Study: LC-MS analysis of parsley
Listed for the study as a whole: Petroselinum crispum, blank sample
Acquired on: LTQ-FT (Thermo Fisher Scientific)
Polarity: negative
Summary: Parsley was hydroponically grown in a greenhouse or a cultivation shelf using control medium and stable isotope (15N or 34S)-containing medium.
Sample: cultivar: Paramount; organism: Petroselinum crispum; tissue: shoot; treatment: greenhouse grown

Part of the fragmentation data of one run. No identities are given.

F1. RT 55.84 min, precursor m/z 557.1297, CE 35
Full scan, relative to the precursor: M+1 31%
513.0936|100
514.2460|8

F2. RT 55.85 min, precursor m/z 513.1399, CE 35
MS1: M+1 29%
163.0146|58
325.1757|5
349.1208|100
469.1815|60

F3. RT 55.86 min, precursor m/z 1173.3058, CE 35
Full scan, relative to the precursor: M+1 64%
1011.1755|100
1044.1681|43
1085.1371|15
1127.9723|42
1154.6379|30
1155.5175|14

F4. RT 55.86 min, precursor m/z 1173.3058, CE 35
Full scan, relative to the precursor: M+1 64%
481.0775|36
830.4513|42
1043.9482|24
1085.9073|24
1088.1685|37
1129.9229|100
1155.9457|20

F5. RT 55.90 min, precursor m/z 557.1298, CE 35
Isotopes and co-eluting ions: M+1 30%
513.1045|100
514.0612|6

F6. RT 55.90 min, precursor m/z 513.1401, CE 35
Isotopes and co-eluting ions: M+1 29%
163.0753|58
349.1719|100
469.1978|51

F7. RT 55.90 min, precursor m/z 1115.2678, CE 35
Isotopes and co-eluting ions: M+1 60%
653.6140|100

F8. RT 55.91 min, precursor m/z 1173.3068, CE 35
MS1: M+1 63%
547.4130|17
641.2064|27
997.5255|24
1011.0458|19
1111.6445|16
1128.5376|100
1129.1814|29
1153.9307|44

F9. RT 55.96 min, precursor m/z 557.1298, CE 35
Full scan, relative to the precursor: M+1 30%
515.0950|100

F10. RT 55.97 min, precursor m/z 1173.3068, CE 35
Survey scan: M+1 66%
354.9944|22
494.9982|69
732.1805|39
733.5948|30
785.3680|29
879.6720|32
1043.9971|100
1129.2312|23

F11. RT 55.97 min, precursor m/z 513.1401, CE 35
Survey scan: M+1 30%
163.0157|78
163.9874|20
349.1780|100
350.1293|59
469.2070|38
470.1622|57

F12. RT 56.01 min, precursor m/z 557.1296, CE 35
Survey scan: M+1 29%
515.1016|100

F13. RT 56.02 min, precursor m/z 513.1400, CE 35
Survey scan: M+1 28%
162.9976|78
164.1284|20
325.1591|9
349.1039|100
350.1451|55
469.1519|42
470.2703|49

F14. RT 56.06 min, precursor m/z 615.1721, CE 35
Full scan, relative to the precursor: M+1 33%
307.1922|10
349.1760|6
425.2053|25
427.2106|100
451.2089|6
469.1744|97
471.0757|39
509.2814|37
513.1564|8
553.2044|4
571.1898|15
597.2296|4

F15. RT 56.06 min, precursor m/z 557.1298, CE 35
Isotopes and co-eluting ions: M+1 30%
514.5971|14
515.2083|100

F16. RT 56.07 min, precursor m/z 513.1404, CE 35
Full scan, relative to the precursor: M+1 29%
163.0490|78
164.0951|27
325.1871|6
349.1959|100
350.2217|73
469.2344|34
470.2403|67

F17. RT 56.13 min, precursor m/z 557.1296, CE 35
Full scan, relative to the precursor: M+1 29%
471.0772|5
513.1364|100

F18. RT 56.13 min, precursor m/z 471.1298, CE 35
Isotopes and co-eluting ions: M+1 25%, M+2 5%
145.0259|6
162.9562|56
307.1100|100
427.2485|54

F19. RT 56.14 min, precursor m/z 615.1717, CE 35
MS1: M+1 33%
307.1725|13
349.1830|5
425.2822|24
427.2608|100
469.1952|96
471.1777|44
509.1992|36
513.1981|7
555.2910|4
571.0898|16
597.3077|8

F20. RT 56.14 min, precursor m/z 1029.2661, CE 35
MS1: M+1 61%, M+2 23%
374.9551|37
419.3484|21
706.6519|15
732.3600|12
865.1505|20
883.3745|23
914.9958|13
966.6174|34
985.3787|100
987.5696|18
997.6880|22

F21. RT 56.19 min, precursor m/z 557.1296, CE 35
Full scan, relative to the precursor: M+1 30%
349.2201|4
471.1864|5
513.0630|100

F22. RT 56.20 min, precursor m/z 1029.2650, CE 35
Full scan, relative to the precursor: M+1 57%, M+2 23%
537.8660|14
557.1428|23
596.2994|43
639.2248|50
786.9214|21
853.3003|70
882.7327|36
886.3059|25
930.4628|61
969.4404|33
985.2271|100
993.4878|16
1009.9984|57
1011.1117|21
1011.7224|15

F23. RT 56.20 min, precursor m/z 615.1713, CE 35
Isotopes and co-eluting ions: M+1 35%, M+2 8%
307.2141|17
313.2864|8
349.2152|5
425.2305|19
427.1648|100
451.1376|5
469.2453|92
471.1756|61
509.2385|33
513.1187|8
553.0501|7
555.3220|6
571.0560|16
597.2164|16

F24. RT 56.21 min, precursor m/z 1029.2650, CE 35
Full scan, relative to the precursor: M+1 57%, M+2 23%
450.2559|5
798.0043|6
919.5823|4
944.0145|10
986.1038|100
988.3977|4
1012.1720|7

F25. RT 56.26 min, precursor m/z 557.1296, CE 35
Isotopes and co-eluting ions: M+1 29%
349.2789|4
471.1783|5
513.0714|100

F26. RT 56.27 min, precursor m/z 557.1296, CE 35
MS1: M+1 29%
471.1766|5
513.0994|100
514.2004|12

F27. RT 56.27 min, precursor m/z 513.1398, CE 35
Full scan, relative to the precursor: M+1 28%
163.0883|59
325.1105|5
349.2028|100
409.2374|7
469.2827|66

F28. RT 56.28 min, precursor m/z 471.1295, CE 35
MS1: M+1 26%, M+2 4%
145.0569|6
162.9914|81
164.0899|38
307.0710|97
308.0925|100
427.1628|23
428.1729|87

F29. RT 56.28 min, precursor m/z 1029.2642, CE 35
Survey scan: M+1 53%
545.3647|4
554.9230|5
581.2209|4
765.0205|5
821.2244|7
853.4043|7
865.3398|4
967.2338|5
985.1241|100
985.7318|11
1000.6207|6
1011.2688|5

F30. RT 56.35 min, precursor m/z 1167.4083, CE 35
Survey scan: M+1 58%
991.2406|8
1079.3428|100

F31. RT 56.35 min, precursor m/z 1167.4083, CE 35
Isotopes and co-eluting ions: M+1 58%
605.3926|8
1006.8530|7
1080.3501|100
1123.5891|5
1124.2234|6
1149.7510|6

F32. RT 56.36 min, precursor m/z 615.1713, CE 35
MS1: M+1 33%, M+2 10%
307.1296|16
308.2684|12
325.1632|7
326.2461|4
349.2222|4
350.2230|8
390.3243|5
425.1603|6
426.1663|10
427.2532|23
428.2391|49
451.1505|9
452.2745|19
469.1695|31
470.2040|87
471.1441|28
472.1249|100
509.3693|4
510.2114|20
513.3616|7
514.2536|21
554.2874|16
572.2262|9
598.2142|8

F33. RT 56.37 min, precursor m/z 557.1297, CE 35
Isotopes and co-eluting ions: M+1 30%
162.9443|5
349.1384|5
513.0710|100
514.2033|70

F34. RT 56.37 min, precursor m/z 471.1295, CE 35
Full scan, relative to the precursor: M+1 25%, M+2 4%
145.0164|6
162.9927|74
164.1062|32
307.0457|100
308.1256|98
427.3413|36
428.2694|72

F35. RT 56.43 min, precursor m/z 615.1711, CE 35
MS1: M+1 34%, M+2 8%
307.1317|13
308.1840|13
325.2057|6
326.1964|6
350.2374|5
390.2552|5
425.2143|7
426.1104|8
427.2454|20
428.2472|40
451.0927|7
452.1962|18
469.1467|31
470.1443|100
471.3265|38
472.1656|85
510.2372|17
513.3271|9
514.1494|28
554.1462|23
572.3495|5

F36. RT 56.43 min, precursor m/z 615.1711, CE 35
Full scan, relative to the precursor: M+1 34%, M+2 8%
307.1148|11
308.1797|9
309.2151|7
349.0048|5
350.0880|6
351.2328|5
425.3279|5
426.1908|5
427.1650|25
428.2223|16
429.2068|34
452.1462|9
453.2018|23
469.1929|18
470.3043|50
471.2081|100
472.2042|34
473.2042|87
511.4028|12
513.9946|5
515.1818|23
554.3585|5
555.2128|23
573.2043|5

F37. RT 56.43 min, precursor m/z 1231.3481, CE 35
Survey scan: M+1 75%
348.7964|9
453.3844|9
512.7787|9
534.8741|10
675.2071|15
735.2689|18
779.2561|13
1007.0560|15
1043.4530|12
1066.8505|30
1087.3177|20
1108.8206|19
1129.3135|50
1168.9399|35
1186.4196|10
1187.5181|42
1211.8418|16
1213.0449|100

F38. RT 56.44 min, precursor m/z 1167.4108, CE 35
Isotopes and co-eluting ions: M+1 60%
487.3339|15
501.5151|12
516.9044|30
605.4790|16
641.1309|13
696.6058|20
761.5020|17
858.9855|7
1005.4104|7
1006.9253|13
1037.3264|19
1079.2629|100
1081.2550|6
1137.4470|15
1149.4023|16

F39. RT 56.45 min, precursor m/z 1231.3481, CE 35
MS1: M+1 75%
387.2980|11
460.2583|5
469.4197|7
550.8539|14
635.2312|6
761.3143|5
779.0115|8
780.0047|29
788.9905|6
864.1271|7
889.9944|8
924.0219|8
973.9807|5
997.8262|9
1005.1622|10
1019.1948|7
1055.6592|20
1067.4360|17
1068.1458|6
1082.6029|7
1087.0360|16
1088.2003|26
1169.1821|6
1187.9774|100
1188.6016|7
1204.5938|9
1213.1620|19
1214.2911|48

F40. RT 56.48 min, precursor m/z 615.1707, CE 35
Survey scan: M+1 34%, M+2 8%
307.1307|19
308.2449|14
325.2585|5
349.2269|8
350.2501|6
390.1593|7
425.2167|5
426.2593|10
427.2219|19
428.3250|48
451.1908|11
452.1818|27
469.2674|48
470.2501|93
471.1541|32
472.1302|100
510.2236|17
513.1213|6
514.2330|32
554.1611|24
572.2210|5

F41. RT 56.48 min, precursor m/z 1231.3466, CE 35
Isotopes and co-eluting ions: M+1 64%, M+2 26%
903.0620|46
939.4725|24
1066.8862|22
1067.7333|40
1083.5242|18
1213.0608|100

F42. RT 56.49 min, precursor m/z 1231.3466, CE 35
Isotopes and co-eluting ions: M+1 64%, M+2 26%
469.1749|10
616.3461|16
714.7789|7
728.2382|26
780.1466|26
846.3230|16
919.1770|21
966.2419|7
1031.9419|16
1036.3596|26
1037.8860|10
1050.1118|7
1056.4487|50
1068.2507|30
1069.2939|12
1087.4694|32
1088.4789|63
1107.4960|7
1112.4175|10
1129.4102|36
1130.4011|16
1141.2100|14
1146.1685|12
1170.0238|17
1187.9719|100
1201.7655|16
1211.7493|61
1214.6733|46

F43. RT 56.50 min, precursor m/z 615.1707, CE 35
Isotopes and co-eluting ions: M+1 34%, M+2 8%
307.0954|11
308.1422|8
309.2131|7
350.1340|6
351.1609|5
425.9518|6
427.1423|22
428.1928|14
429.2412|32
452.1494|7
453.3015|20
469.1176|15
470.1970|34
471.2422|100
472.2270|33
473.1168|83
511.3414|14
514.2421|6
515.2006|24
554.6005|5
555.2042|18
573.3126|7

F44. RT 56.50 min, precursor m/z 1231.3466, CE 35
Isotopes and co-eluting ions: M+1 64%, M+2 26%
427.0453|62
485.4404|8
496.3931|22
570.8187|26
615.1219|9
636.0669|30
743.2963|14
748.2544|9
882.5038|28
983.0195|21
1045.2728|10
1056.4408|22
1067.3970|24
1069.4587|8
1080.3164|36
1086.4840|10
1089.3735|44
1113.3142|13
1152.2656|9
1153.6183|27
1160.7235|23
1183.3647|36
1185.2793|16
1187.5353|9
1189.3835|100
1201.4883|9
1214.4402|71
1215.3784|8

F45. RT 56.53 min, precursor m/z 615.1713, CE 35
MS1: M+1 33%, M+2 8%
307.1628|16
325.1816|8
349.0991|11
425.2084|11
427.2173|45
451.1096|22
469.1174|100
471.1433|86
509.2916|18
513.1389|28
553.1650|21
571.1136|5

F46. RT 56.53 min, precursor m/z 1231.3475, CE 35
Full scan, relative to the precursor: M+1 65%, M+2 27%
619.1342|22
761.1892|31
923.6594|41
943.2640|22
1004.3711|44
1043.1899|28
1055.3442|61
1067.5145|42
1187.3032|31
1211.6787|100
1213.0319|33

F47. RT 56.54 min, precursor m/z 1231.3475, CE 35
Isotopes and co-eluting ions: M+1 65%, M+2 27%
407.2042|19
470.0737|12
573.2639|13
588.2937|11
616.1378|11
779.3856|18
923.7887|20
946.6774|25
1067.3752|14
1068.3792|25
1080.7267|59
1087.2531|10
1087.8820|17
1130.4329|13
1211.7534|44
1212.6932|17
1214.2744|100

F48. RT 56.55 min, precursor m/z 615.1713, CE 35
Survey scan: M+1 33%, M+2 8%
307.2278|11
308.1359|7
309.0901|8
326.2080|5
350.1223|7
351.0710|4
426.2250|4
427.2316|14
428.2012|21
429.2119|29
451.2044|6
452.1899|13
453.1997|18
469.1638|17
470.1445|48
471.1708|100
472.2897|60
473.2409|62
510.3770|6
511.3127|15
514.1855|10
515.1494|19
554.0506|7
555.2175|22

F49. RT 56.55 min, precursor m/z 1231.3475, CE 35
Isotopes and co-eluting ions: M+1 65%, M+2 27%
442.3456|15
468.9323|14
495.2429|7
531.4363|12
986.4993|32
1085.6805|25
1103.0122|20
1131.0585|12
1171.1434|28
1189.2971|100
1213.2175|28

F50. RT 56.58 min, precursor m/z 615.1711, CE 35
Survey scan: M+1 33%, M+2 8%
307.1728|20
325.1456|11
349.1156|10
389.2357|6
425.2381|11
427.1718|42
451.2073|27
469.2403|100
471.2036|89
509.2489|14
513.1246|27
553.2206|18
571.0615|4

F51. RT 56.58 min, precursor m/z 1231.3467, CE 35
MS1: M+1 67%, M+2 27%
541.3182|45
665.5425|59
925.0621|30
945.3772|18
966.0861|25
1045.1992|35
1053.3110|27
1087.4807|15
1089.3524|100
1137.7896|30
1147.5532|74
1214.1931|30
